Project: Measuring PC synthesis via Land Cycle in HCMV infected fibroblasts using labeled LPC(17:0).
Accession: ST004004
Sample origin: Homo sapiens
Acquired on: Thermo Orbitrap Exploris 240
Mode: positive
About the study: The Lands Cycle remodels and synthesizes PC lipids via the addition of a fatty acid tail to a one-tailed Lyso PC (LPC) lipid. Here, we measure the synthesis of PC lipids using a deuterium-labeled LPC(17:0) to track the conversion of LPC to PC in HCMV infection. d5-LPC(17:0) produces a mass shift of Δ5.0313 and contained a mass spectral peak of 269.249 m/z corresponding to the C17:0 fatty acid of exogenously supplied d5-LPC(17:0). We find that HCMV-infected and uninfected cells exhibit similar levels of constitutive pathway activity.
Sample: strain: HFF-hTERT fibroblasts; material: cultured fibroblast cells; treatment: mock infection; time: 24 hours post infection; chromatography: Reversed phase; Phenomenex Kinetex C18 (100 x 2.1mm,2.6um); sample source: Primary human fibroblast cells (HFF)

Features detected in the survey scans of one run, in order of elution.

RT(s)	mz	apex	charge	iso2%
423	500.2769	2.3e5	-	-
423	627.5339	2.3e5	-	-
423	624.2356	1.9e5	-	-
423	687.2001	1.5e5	-	-
423	828.6100	1.4e5	-	-
424	915.5941	5.8e5	1	-
424	760.5852	5.3e5	1	-
424	937.5760	4.9e5	1	-
424	864.7040	4.5e5	-	-
424	738.5034	4.1e5	-	-
424	690.5427	3.4e5	-	-
424	492.4261	2.8e5	-	-
424	860.7458	2.5e5	-	-
424	750.5423	1.9e5	-	-
424	479.3196	1.8e5	-	-
424	1310.8394	1.7e5	-	-
424	537.5351	1.6e5	-	-
424	274.2740	1.5e5	-	-
424	341.3049	1.2e5	-	-
424	655.5656	6.2e5	1	-
424	808.4852	6.2e5	-	-
424	824.5790	4.7e5	1	-
424	623.5028	4.7e5	-	-
424	662.4997	3.4e5	-	-
424	377.2152	2.7e5	-	-
424	864.2651	2.6e5	-	-
424	1280.8290	2.5e5	-	-
424	746.5108	2.2e5	-	-
424	437.2726	2.2e5	-	-
424	462.2658	1.9e5	-	-
424	419.2428	1.7e5	-	-
424	664.4566	1.2e5	-	-
425	809.5769	5.0e5	-	-
425	1307.7939	3.9e5	-	-
425	678.5428	3.7e5	-	-
425	739.5713	3.3e5	-	-
425	632.4182	3.0e5	-	-
425	654.9017	2.8e5	-	-
425	792.6097	2.7e5	-	-
425	762.5998	2.7e5	-	-
425	719.6289	2.6e5	-	-
426	810.6806	5.1e5	-	-
426	1280.8572	3.3e5	-	-
426	1311.8078	2.7e5	-	-
426	826.5581	2.4e5	-	-
426	802.5583	2.4e5	-	-
426	1020.1726	2.2e5	2	-
426	890.5087	1.8e5	-	-
426	624.5454	1.8e5	-	-
426	419.2620	1.8e5	-	-
426	813.4967	1.6e5	-	-
426	634.4045	1.5e5	-	-
427	784.4846	4.0e5	-	-
427	394.3468	3.3e5	-	-
427	485.2726	1.7e5	-	-
427	479.3922	1.7e5	-	-
428	266.2841	5.0e5	-	-
428	524.5034	4.3e5	-	-
428	799.5451	4.1e5	1	-
428	903.5941	3.7e5	1	-
428	794.5885	3.7e5	1	-
428	644.5690	3.3e5	-	-
428	892.5970	2.6e5	-	-
428	768.0440	2.5e5	-	-
428	774.6594	2.1e5	-	-
428	766.4746	4.0e5	-	-
428	814.6030	3.5e5	-	-
428	906.6776	2.8e5	-	-
428	812.4933	2.8e5	-	-
428	739.5065	2.5e5	-	-
428	251.1641	1.6e5	-	-
429	839.5119	3.9e5	1	-
429	572.4363	2.0e5	-	-
429	884.4921	1.9e5	-	-
429	710.5111	1.9e5	-	-
429	592.4625	1.7e5	-	-
430	1335.8514	4.5e5	1	-
430	423.2141	2.6e5	-	-
430	1130.7550	1.9e5	-	-
430	414.2695	1.8e5	-	-
430	568.3628	1.7e5	-	-
431	1357.8331	4.6e5	1	-
431	834.5012	4.2e5	-	-
431	857.5871	3.4e5	-	-
431	866.6253	3.3e5	-	-
431	395.2257	2.6e5	-	-
432	610.1838	5.5e5	1	-
432	872.5374	3.6e5	1	-
432	861.5432	2.1e5	-	-
432	828.5125	1.5e5	-	-
432	761.2183	1.5e5	-	-
432	848.5374	6.2e5	-	-
432	962.6762	5.0e5	1	-
432	398.3628	2.6e5	-	-
432	422.2170	1.6e5	-	-
433	503.1073	6.2e5	-	-
433	810.5011	4.8e5	1	-
433	1080.7395	3.3e5	-	-
433	540.5348	3.3e5	-	-
433	235.1692	2.4e5	-	-
